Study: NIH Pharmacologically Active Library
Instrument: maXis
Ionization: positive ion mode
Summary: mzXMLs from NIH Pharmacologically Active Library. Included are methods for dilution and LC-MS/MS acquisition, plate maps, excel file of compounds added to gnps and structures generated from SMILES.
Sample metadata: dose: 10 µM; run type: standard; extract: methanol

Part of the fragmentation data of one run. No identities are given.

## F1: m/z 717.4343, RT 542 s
{"data": [[151.118,24.4],[158.966,22.2],[226.954,80.3],[265.915,21.8],[344.108,22.6],[352.891,18.8],[409.259,21.4],[441.190,20.1],[441.219,31.2],[457.825,24.4],[497.281,100.0],[498.285,39.3],[499.275,20.5],[554.356,25.2],[647.336,19.2],[660.359,19.7],[668.449,19.7],[685.945,19.7],[696.972,23.9],[714.448,26.1],[715.420,19.2],[717.435,51.7]]}

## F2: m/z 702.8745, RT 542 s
{"data": [[109.079,18.2],[118.093,18.6],[157.022,18.2],[158.966,52.8],[190.136,18.6],[208.247,19.9],[226.953,100.0],[259.088,19.9],[266.997,18.2],[293.136,20.8],[351.225,21.2],[481.385,22.5],[560.912,18.6],[612.591,17.7],[615.456,18.6],[621.401,18.2],[645.387,26.4],[661.423,19.0],[674.458,21.2],[679.434,17.7],[700.033,17.7],[700.997,20.8]]}

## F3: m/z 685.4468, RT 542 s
{"data": [[97.101,71.4],[151.044,66.2],[217.107,67.6],[226.954,72.7],[355.073,63.6],[422.354,71.4],[440.201,96.1],[442.208,100.0],[461.729,85.7],[495.266,81.8],[496.272,84.5],[502.336,67.6],[551.345,63.6],[553.341,90.9],[554.828,66.2],[601.727,64.9],[623.947,68.8],[628.369,68.8],[655.987,76.6],[681.774,66.2],[683.390,80.5],[683.426,100.0]]}

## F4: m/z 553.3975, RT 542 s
{"data": [[136.078,8.6],[202.952,7.7],[227.177,7.9],[236.171,8.8],[263.201,12.0],[270.281,7.4],[281.060,7.1],[295.091,7.2],[299.074,7.4],[312.168,6.7],[312.244,8.1],[312.715,7.7],[313.183,100.0],[314.185,31.5],[385.268,8.8],[413.221,8.4],[467.383,6.9],[469.278,8.1],[549.263,11.2],[550.628,9.8],[551.618,17.4],[553.391,14.1]]}

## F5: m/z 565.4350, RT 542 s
{"data": [[90.981,28.4],[121.100,17.1],[127.032,16.2],[129.990,35.6],[146.018,18.5],[158.964,41.0],[170.055,23.0],[181.082,15.8],[189.037,23.9],[214.079,19.8],[226.952,77.1],[281.287,18.9],[313.095,19.8],[325.158,16.2],[343.126,21.2],[455.336,16.2],[518.265,27.9],[548.438,19.4],[562.387,18.0],[563.381,94.1],[563.539,22.1],[565.428,100.0]]}

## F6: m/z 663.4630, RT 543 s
{"data": [[136.114,33.7],[163.036,20.9],[226.950,27.7],[284.846,20.9],[311.293,20.9],[327.084,34.1],[383.137,100.0],[384.142,27.7],[439.202,73.5],[439.900,25.3],[440.211,42.2],[495.264,70.3],[496.271,26.5],[547.380,25.7],[551.327,54.2],[552.325,24.1],[553.343,28.1],[607.419,30.1],[608.400,45.8],[661.398,21.3],[661.474,35.4],[663.460,32.9]]}

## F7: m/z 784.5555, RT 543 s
{"data": [[47.975,6.1],[106.084,8.8],[107.074,17.2],[122.097,100.0],[123.095,26.7],[124.097,11.1],[158.927,6.4],[195.800,10.1],[229.195,6.0],[246.085,7.2],[257.217,7.0],[313.000,6.1],[440.197,8.0],[489.827,6.2],[495.263,10.6],[496.271,9.4],[551.327,8.1],[607.399,9.8],[715.477,6.8],[767.226,6.1],[782.818,7.4],[782.855,8.8]]}

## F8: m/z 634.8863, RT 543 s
{"data": [[116.111,16.5],[120.012,17.4],[132.984,15.3],[158.966,100.0],[159.962,17.4],[168.019,19.9],[226.948,84.8],[232.093,15.3],[233.274,14.8],[244.184,17.4],[355.208,18.6],[365.104,17.8],[391.190,18.6],[410.712,20.3],[419.190,15.3],[459.478,15.3],[500.380,14.8],[565.436,14.8],[601.673,19.9],[632.422,14.8],[632.923,19.5],[633.353,18.6]]}

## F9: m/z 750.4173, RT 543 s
{"data": [[101.063,11.7],[209.140,11.0],[226.958,11.9],[271.090,11.0],[286.333,11.3],[395.200,11.5],[443.878,12.1],[481.821,11.0],[497.175,12.1],[598.898,11.0],[685.420,28.6],[686.426,23.4],[693.346,29.4],[694.361,15.4],[695.349,21.6],[709.380,100.0],[709.468,10.8],[710.395,18.8],[711.188,10.6],[711.370,52.4],[712.374,23.4],[717.965,10.6]]}

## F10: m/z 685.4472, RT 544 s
{"data": [[265.952,37.0],[313.182,52.1],[434.796,35.6],[439.201,40.4],[440.116,37.0],[440.195,45.9],[495.262,50.0],[496.272,95.2],[497.275,77.4],[498.268,41.1],[540.842,35.6],[553.315,40.4],[553.343,100.0],[579.379,41.8],[586.546,39.7],[601.384,35.6],[629.391,52.1],[649.396,40.4],[659.175,39.0],[669.043,39.0],[672.425,35.6],[683.460,37.7]]}

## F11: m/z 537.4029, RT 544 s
{"data": [[95.982,100.0],[129.986,81.8],[134.095,90.9],[159.118,85.5],[196.198,76.3],[197.976,83.6],[261.080,67.3],[282.285,67.3],[297.211,76.3],[298.179,89.1],[298.918,67.3],[300.210,96.4],[336.805,72.7],[354.829,69.1],[365.122,96.4],[375.293,78.2],[381.810,78.2],[419.034,81.8],[493.340,85.5],[497.391,96.4],[497.427,70.9],[534.828,72.7]]}

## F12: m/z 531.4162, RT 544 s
{"data": [[61.068,17.2],[102.110,24.0],[105.000,100.0],[109.066,18.0],[115.013,18.5],[119.018,17.6],[135.104,18.0],[143.016,32.2],[159.005,17.2],[167.178,18.5],[169.199,21.9],[196.067,18.9],[197.039,17.2],[233.104,17.2],[331.182,19.7],[355.192,21.5],[373.222,17.6],[487.331,17.2],[496.801,18.0],[505.284,18.5],[509.273,18.9],[529.562,17.2]]}

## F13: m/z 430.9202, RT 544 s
{"data": [[120.082,34.8],[123.110,32.2],[132.079,42.6],[139.108,28.7],[145.091,31.3],[147.114,32.2],[151.109,39.1],[154.074,55.7],[158.959,100.0],[161.077,52.2],[163.147,33.0],[203.236,46.1],[226.952,35.6],[249.125,32.2],[254.107,34.8],[274.119,40.9],[282.228,51.3],[289.175,34.8],[309.233,30.4],[383.250,35.6],[428.280,32.2],[429.311,56.5]]}

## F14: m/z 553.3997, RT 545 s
{"data": [[263.194,9.4],[312.176,5.5],[313.181,100.0],[314.183,23.3],[315.173,6.0]]}

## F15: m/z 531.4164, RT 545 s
{"data": [[82.952,10.5],[104.941,15.0],[105.001,100.0],[105.998,11.0],[106.996,22.3],[111.119,12.6],[113.037,10.2],[123.013,13.1],[143.009,11.5],[158.965,11.3],[174.115,12.3],[217.967,10.2],[251.042,11.5],[345.193,11.3],[346.203,10.5],[413.726,13.4],[420.343,14.2],[491.091,13.4],[491.328,14.2],[493.350,11.0],[497.330,11.5],[529.401,10.8]]}

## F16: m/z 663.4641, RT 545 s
{"data": [[147.121,8.6],[158.962,6.8],[284.084,5.0],[307.108,4.7],[311.288,8.5],[313.179,5.1],[327.080,35.8],[383.141,33.4],[384.144,13.0],[439.203,58.4],[440.203,19.7],[441.215,8.1],[495.264,100.0],[496.272,31.9],[497.265,4.6],[551.329,41.9],[552.336,23.3],[553.326,10.1],[607.409,8.5],[608.392,10.0],[661.476,5.6],[663.454,6.2]]}

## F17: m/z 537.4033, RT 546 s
{"data": [[100.109,21.1],[129.989,30.2],[147.083,19.0],[176.093,19.8],[205.116,19.0],[221.972,22.4],[229.791,19.0],[265.959,19.0],[291.158,20.7],[299.204,17.2],[315.208,18.5],[319.797,18.5],[381.804,17.7],[382.799,22.4],[408.776,22.0],[472.157,19.8],[493.361,18.5],[497.361,17.7],[497.399,21.1],[535.305,21.6],[535.404,29.3],[537.401,100.0]]}

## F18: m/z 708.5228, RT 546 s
{"data": [[158.966,19.6],[226.955,18.2],[251.030,19.3],[308.918,17.5],[383.139,46.1],[434.813,17.9],[439.204,57.9],[473.131,18.2],[495.264,89.6],[496.154,19.3],[496.263,53.9],[497.274,18.2],[537.409,17.1],[551.320,100.0],[551.403,26.8],[552.331,43.2],[607.391,97.5],[608.396,56.8],[663.458,44.7],[663.572,17.1],[682.101,21.4],[688.474,17.5]]}

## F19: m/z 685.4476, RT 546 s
{"data": [[313.178,50.7],[383.138,56.3],[384.137,100.0],[439.212,62.0],[440.209,87.3],[441.210,54.0],[496.267,64.8],[497.277,92.0],[552.318,58.2],[553.339,60.5],[608.405,49.3],[609.396,96.7],[683.452,65.7]]}

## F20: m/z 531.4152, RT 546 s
{"data": [[55.896,26.3],[90.976,19.7],[105.001,100.0],[135.123,26.8],[138.061,21.6],[158.957,21.1],[195.032,21.1],[212.153,22.1],[215.789,18.8],[243.128,25.3],[356.834,23.0],[379.167,21.1],[406.235,19.7],[426.281,21.6],[446.352,22.5],[482.376,19.7],[487.404,23.5],[490.316,23.0],[491.277,19.3],[493.397,20.7],[496.322,20.2],[499.423,21.1]]}

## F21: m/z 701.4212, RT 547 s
{"data": [[83.985,17.8],[142.119,20.2],[150.089,22.1],[158.963,41.8],[173.082,28.2],[184.887,20.2],[184.908,20.2],[221.155,27.7],[226.956,100.0],[296.851,24.4],[298.860,21.6],[353.930,18.8],[363.934,20.2],[601.405,18.8],[645.354,18.8],[668.967,21.1],[670.374,18.3],[670.734,22.1],[679.028,20.7],[688.656,31.4],[699.510,31.0],[701.424,57.3]]}

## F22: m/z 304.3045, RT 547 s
{"data": [[91.057,59.4],[92.053,56.4],[119.029,33.7],[121.107,52.5],[136.117,44.6],[143.072,30.7],[154.928,22.8],[176.103,35.6],[195.088,22.8],[212.239,96.0],[213.234,100.0],[213.259,33.7],[228.096,45.6],[234.129,55.5],[236.137,35.6],[273.135,27.7],[294.145,32.7],[302.155,51.5],[302.279,46.5],[304.304,37.6]]}

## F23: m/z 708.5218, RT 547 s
{"data": [[217.086,11.0],[230.063,11.0],[252.252,11.5],[363.172,13.8],[383.136,34.0],[439.200,100.0],[440.206,21.2],[441.211,25.3],[467.335,12.3],[495.264,98.7],[495.964,11.0],[496.272,46.5],[497.281,14.4],[551.325,49.3],[552.333,30.8],[553.314,13.8],[607.382,44.6],[608.405,28.7],[661.468,15.9],[663.451,27.6],[664.465,16.3],[706.458,11.3]]}

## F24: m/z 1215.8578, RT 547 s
{"data": [[313.179,43.5],[314.184,8.9],[315.172,8.6],[553.388,100.0],[554.392,32.9],[555.387,12.6],[685.439,10.5],[686.431,4.4]]}

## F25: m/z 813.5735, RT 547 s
{"data": [[67.946,17.5],[133.895,18.3],[142.915,24.9],[147.089,34.3],[148.116,30.7],[149.117,37.0],[150.127,100.0],[151.123,65.0],[152.122,18.3],[154.100,24.9],[163.033,17.5],[184.906,19.1],[227.199,20.2],[294.889,17.5],[409.781,21.4],[475.173,22.6],[487.319,19.8],[632.697,20.2],[657.348,18.7],[685.442,25.7],[798.257,21.4],[809.516,21.8]]}

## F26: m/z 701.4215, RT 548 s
{"data": [[90.981,20.5],[144.105,21.4],[158.962,41.1],[184.897,23.2],[226.953,100.0],[235.138,20.5],[238.904,21.0],[260.901,27.7],[328.800,28.6],[333.770,23.7],[345.822,21.9],[357.169,26.3],[451.301,20.5],[473.257,21.0],[601.350,20.5],[606.421,20.5],[655.431,27.7],[668.468,21.9],[670.368,32.6],[681.815,30.3],[698.468,21.0],[701.432,58.1]]}

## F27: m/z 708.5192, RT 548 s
{"data": [[186.125,7.5],[226.940,9.6],[241.146,7.5],[251.055,7.5],[307.101,7.1],[376.312,7.1],[383.139,14.9],[384.137,10.0],[385.153,9.1],[439.201,35.5],[440.210,27.2],[495.262,100.0],[496.265,14.3],[551.329,48.9],[552.327,29.2],[607.246,8.2],[607.385,28.2],[608.389,24.2],[663.451,17.3],[664.447,11.8],[684.952,7.9],[687.460,7.4]]}

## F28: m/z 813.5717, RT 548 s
{"data": [[100.971,27.1],[135.104,29.7],[147.085,24.0],[148.115,69.8],[150.127,100.0],[151.124,35.4],[152.133,25.0],[154.100,23.4],[155.050,46.4],[158.958,22.4],[197.993,32.8],[226.948,63.0],[231.236,29.2],[237.184,22.4],[238.947,25.0],[262.875,33.3],[301.122,29.7],[337.848,22.9],[391.008,25.0],[494.272,23.4],[647.389,26.6],[657.159,26.6]]}

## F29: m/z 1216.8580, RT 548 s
{"data": [[226.951,11.7],[312.171,5.0],[313.181,69.8],[314.184,15.4],[315.171,5.7],[446.927,4.2],[516.992,4.4],[552.926,5.7],[553.386,100.0],[554.300,5.2],[554.391,38.0],[555.392,11.6],[555.466,4.5],[556.395,6.2],[685.436,14.1],[687.458,5.4],[701.398,4.1]]}

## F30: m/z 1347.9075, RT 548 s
{"data": [[685.435,100.0],[686.436,43.4],[687.440,15.3]]}

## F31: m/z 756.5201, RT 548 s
{"data": [[94.066,61.0],[197.981,16.5],[216.918,15.7],[226.946,20.2],[233.195,15.7],[252.881,21.4],[264.158,15.7],[280.163,16.5],[301.104,16.1],[306.920,16.9],[341.196,18.3],[367.286,16.5],[426.803,16.5],[553.384,15.7],[685.432,100.0],[685.562,21.7],[686.434,99.3],[687.445,49.1],[691.673,19.1],[692.395,16.5],[696.338,23.2],[753.347,16.1]]}

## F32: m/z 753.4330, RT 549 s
{"data": [[95.099,14.5],[132.996,12.6],[158.962,15.4],[256.142,12.4],[332.673,12.2],[371.168,14.5],[423.286,11.7],[500.272,12.2],[503.206,13.7],[517.300,12.4],[551.323,16.7],[685.437,100.0],[686.333,13.7],[686.433,73.7],[687.431,17.5],[693.357,19.0],[694.349,12.8],[695.369,14.3],[709.383,66.7],[710.379,33.8],[711.379,57.3],[712.373,35.0]]}

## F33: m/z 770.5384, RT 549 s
{"data": [[63.975,14.2],[95.984,14.7],[106.088,13.3],[108.083,100.0],[109.079,33.3],[115.075,15.3],[184.886,12.2],[226.956,30.6],[229.149,13.9],[249.157,13.6],[390.855,14.7],[393.756,12.2],[430.920,17.8],[439.207,12.8],[495.260,12.5],[506.766,12.2],[595.241,13.1],[650.299,14.4],[679.930,12.2],[701.428,18.3],[711.337,14.4],[727.451,12.5]]}

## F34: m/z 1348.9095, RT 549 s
{"data": [[685.433,100.0],[686.435,49.5],[687.440,11.3]]}

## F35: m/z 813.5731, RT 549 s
{"data": [[113.130,30.1],[133.982,30.1],[150.128,100.0],[151.120,25.8],[154.102,25.8],[155.153,38.0],[261.032,30.7],[275.121,27.0],[288.157,28.8],[313.168,26.4],[366.889,27.6],[440.450,31.3],[479.350,34.4],[494.807,28.2],[518.857,28.2],[555.164,30.7],[596.668,30.1],[610.226,26.4],[628.907,33.1],[685.442,27.0],[711.270,27.6],[792.866,37.4]]}

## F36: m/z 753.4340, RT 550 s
{"data": [[94.065,22.3],[118.099,12.5],[327.070,13.9],[335.058,11.1],[374.861,10.7],[440.211,12.7],[486.878,14.1],[495.272,23.9],[541.046,12.3],[551.314,16.8],[685.431,100.0],[686.435,47.3],[687.447,12.3],[693.345,29.5],[695.352,14.6],[709.375,39.8],[710.368,21.4],[710.437,15.5],[711.369,46.4],[711.392,24.1],[712.372,29.8],[751.168,11.4]]}

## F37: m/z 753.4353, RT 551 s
{"data": [[94.066,14.7],[177.108,11.5],[277.199,12.1],[425.155,15.0],[435.730,12.3],[465.542,12.3],[466.728,13.1],[474.309,12.6],[495.261,18.6],[511.031,13.1],[606.182,12.6],[640.052,12.9],[663.449,22.0],[685.434,100.0],[686.431,56.7],[687.447,32.0],[694.364,17.6],[709.382,37.5],[710.379,42.5],[711.369,34.1],[712.387,17.3],[722.384,13.1]]}

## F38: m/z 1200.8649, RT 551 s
{"data": [[226.943,5.8],[242.932,5.2],[252.192,6.3],[259.911,5.5],[283.953,5.5],[361.412,5.2],[369.192,5.7],[437.856,5.1],[470.325,5.1],[499.373,6.2],[536.736,5.3],[537.393,100.0],[538.281,5.3],[538.395,38.2],[539.395,36.1],[685.435,61.3],[686.445,14.1],[687.429,8.7],[687.486,5.1],[752.686,5.3],[788.552,5.3],[916.820,5.1]]}

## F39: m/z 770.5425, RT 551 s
{"data": [[75.037,23.2],[88.046,29.8],[97.067,22.7],[106.088,23.8],[108.080,100.0],[109.079,23.2],[113.109,24.9],[208.875,25.4],[347.114,23.2],[404.928,24.3],[409.772,21.0],[494.369,27.6],[495.316,26.5],[496.265,23.2],[511.346,24.9],[597.223,29.3],[628.867,22.1],[685.432,38.1],[722.370,21.5],[728.379,22.7],[750.852,21.5],[767.462,23.8]]}

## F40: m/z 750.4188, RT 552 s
{"data": [[123.119,18.5],[145.960,16.2],[158.967,16.5],[193.163,14.5],[340.112,15.5],[379.155,15.2],[388.858,16.8],[460.745,16.2],[566.661,17.2],[631.415,23.1],[653.317,17.5],[663.449,15.2],[685.429,100.0],[686.435,29.7],[686.521,15.2],[693.338,23.1],[694.347,23.4],[709.380,56.8],[710.389,40.3],[711.360,32.7],[712.400,35.6],[727.389,16.8]]}

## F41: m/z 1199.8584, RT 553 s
{"data": [[171.121,7.2],[226.883,7.8],[227.951,6.3],[355.294,7.2],[357.251,6.5],[370.236,6.0],[488.998,7.8],[515.585,7.1],[517.358,6.5],[536.168,6.4],[537.393,100.0],[538.403,18.0],[538.503,7.0],[538.830,6.5],[539.389,17.0],[540.391,10.6],[555.399,6.0],[660.776,6.8],[685.432,36.1],[686.427,19.1],[687.447,8.2],[878.727,6.7]]}

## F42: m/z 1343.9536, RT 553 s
{"data": [[495.258,4.6],[607.391,9.1],[663.452,12.3],[664.452,6.2],[685.433,100.0],[686.436,43.8],[687.441,6.9]]}

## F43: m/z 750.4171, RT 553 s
{"data": [[158.809,27.0],[341.821,23.0],[357.213,24.2],[359.742,24.7],[363.762,23.6],[451.792,27.0],[487.116,22.5],[552.205,29.8],[570.667,28.7],[607.376,25.3],[645.739,22.5],[655.308,22.5],[685.436,70.8],[686.302,25.3],[693.332,31.5],[694.344,36.0],[707.485,23.6],[709.359,100.0],[709.379,89.3],[710.383,40.5],[711.370,74.7],[712.383,68.6]]}

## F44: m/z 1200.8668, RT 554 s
{"data": [[158.965,9.8],[224.852,7.6],[231.239,7.8],[252.884,7.6],[294.927,8.2],[324.835,8.2],[520.432,7.8],[523.538,8.8],[535.399,8.2],[536.496,8.2],[537.397,100.0],[538.390,16.9],[539.393,32.1],[540.556,10.0],[557.784,7.6],[685.343,7.6],[685.429,26.1],[686.430,31.5],[687.441,12.4],[688.055,8.8],[818.674,7.6],[852.483,12.5]]}

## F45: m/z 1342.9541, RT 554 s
{"data": [[551.332,6.7],[607.393,5.1],[663.452,15.1],[664.457,4.0],[685.431,100.0],[686.435,24.3]]}

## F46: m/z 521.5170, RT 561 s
{"data": [[145.041,56.2],[158.925,45.8],[170.932,47.9],[178.039,56.2],[186.914,46.9],[210.117,42.7],[214.919,100.0],[216.957,47.9],[247.927,37.5],[359.716,43.8],[361.152,39.6],[361.822,36.5],[372.818,38.5],[386.977,52.1],[395.346,39.6],[395.484,38.5],[395.908,38.5],[402.773,38.5],[425.168,42.7],[437.815,37.5],[452.770,40.6],[504.828,39.6]]}

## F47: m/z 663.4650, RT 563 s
{"data": [[170.928,35.5],[188.864,34.2],[214.923,31.6],[220.028,34.2],[327.074,48.7],[345.873,30.3],[387.674,41.5],[389.703,29.0],[411.208,32.2],[439.189,60.5],[440.201,27.0],[468.699,33.5],[495.265,77.0],[496.261,39.5],[497.037,27.6],[514.709,31.6],[530.753,27.6],[551.321,100.0],[569.531,36.2],[589.287,35.5],[624.294,32.9],[636.170,36.2]]}

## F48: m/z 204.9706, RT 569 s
{"data": [[97.970,33.7],[100.863,39.6],[107.041,47.5],[117.933,7.9],[128.949,49.5],[129.916,29.7],[144.919,17.8],[151.046,40.6],[152.951,100.0],[162.095,37.6],[162.927,38.6],[168.923,41.6],[174.128,33.7]]}

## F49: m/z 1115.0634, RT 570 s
{"data": [[67.946,6.7],[88.098,13.5],[113.065,7.5],[148.977,9.2],[160.971,7.0],[168.921,10.7],[177.032,7.7],[187.113,9.5],[192.023,11.0],[193.095,8.2],[194.037,100.0],[195.038,11.7],[196.033,58.3],[197.031,10.2],[204.030,10.2],[541.215,8.2],[773.985,7.2],[796.336,13.2],[922.018,6.7],[944.001,6.7],[969.004,8.5],[975.092,7.5]]}

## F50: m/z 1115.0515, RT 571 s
{"data": [[149.018,12.0],[174.993,17.1],[176.024,26.2],[180.887,15.3],[192.012,14.2],[193.006,13.8],[193.119,21.8],[194.034,100.0],[195.038,12.4],[196.034,78.9],[203.935,16.4],[269.055,14.6],[464.830,13.8],[487.710,14.2],[507.560,16.0],[698.669,16.4],[766.301,20.0],[778.553,12.0],[900.963,16.7],[929.569,14.6],[1003.883,14.9],[1105.534,15.3]]}

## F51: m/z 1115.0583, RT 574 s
{"data": [[51.936,16.9],[116.010,12.0],[176.030,15.0],[194.035,100.0],[195.030,16.5],[195.049,14.3],[195.831,15.4],[196.033,66.6],[197.028,15.8],[204.031,20.7],[206.095,13.2],[212.002,21.1],[301.208,13.5],[399.031,10.2],[454.788,10.5],[573.820,12.8],[751.590,12.8],[779.869,9.4],[947.599,10.2],[996.700,14.7],[1033.452,18.4],[1098.174,16.5]]}

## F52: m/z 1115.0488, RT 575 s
{"data": [[49.061,16.0],[76.030,14.5],[81.899,17.8],[172.015,14.1],[178.018,11.9],[192.019,15.2],[193.119,13.0],[193.978,13.8],[194.035,100.0],[194.141,16.4],[195.035,11.2],[195.110,18.2],[196.032,83.6],[197.019,12.6],[197.078,19.7],[204.014,14.9],[580.772,12.3],[606.702,14.5],[877.455,11.2],[905.527,14.1],[923.033,19.0],[1029.961,11.9]]}

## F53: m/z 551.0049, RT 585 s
{"data": [[109.098,36.5],[115.958,66.7],[119.953,36.5],[133.978,100.0],[170.931,40.6],[258.246,63.5],[263.892,36.5],[272.941,37.5],[314.209,37.5],[326.825,50.0],[377.854,39.6],[393.243,50.0],[405.293,58.3],[410.841,63.5],[414.358,53.1],[414.792,52.1],[426.663,42.7],[454.932,41.7],[471.181,49.0],[482.808,43.8],[521.209,46.9],[524.951,45.8]]}

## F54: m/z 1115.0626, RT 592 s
{"data": [[192.028,15.6],[193.081,11.3],[194.035,100.0],[195.033,6.1],[196.032,37.5],[197.112,5.8],[197.802,6.4],[199.056,14.3],[203.054,7.9],[205.007,11.6],[331.745,10.7],[537.414,8.5],[761.432,10.1],[778.880,11.6],[845.635,11.3],[876.512,8.8],[880.836,11.0],[923.045,8.5],[933.305,9.8],[1015.906,9.4],[1061.789,12.2],[1108.474,10.7]]}

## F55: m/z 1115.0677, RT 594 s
{"data": [[193.020,14.3],[193.089,12.0],[194.036,100.0],[196.030,64.7],[197.031,10.5],[198.018,12.8],[198.113,19.0],[202.018,22.1],[208.806,16.3],[519.221,9.7],[662.666,14.0],[707.704,10.9],[716.435,8.5],[826.861,11.2],[836.136,15.1],[838.624,15.5],[870.970,8.9],[881.427,15.9],[916.629,21.3],[921.981,12.4],[1065.586,15.5],[1113.011,14.0]]}

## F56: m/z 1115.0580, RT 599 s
{"data": [[174.993,8.5],[175.998,13.7],[194.033,100.0],[195.035,13.7],[195.926,11.5],[196.032,28.1],[265.171,11.9],[265.216,18.5],[630.476,10.4],[654.687,15.2],[665.491,12.2],[688.755,13.7],[694.156,14.1],[714.762,9.3],[772.732,10.0],[815.431,15.6],[895.605,10.7],[926.724,12.6],[941.542,8.5],[988.203,13.7],[996.466,9.6],[1107.936,11.1]]}
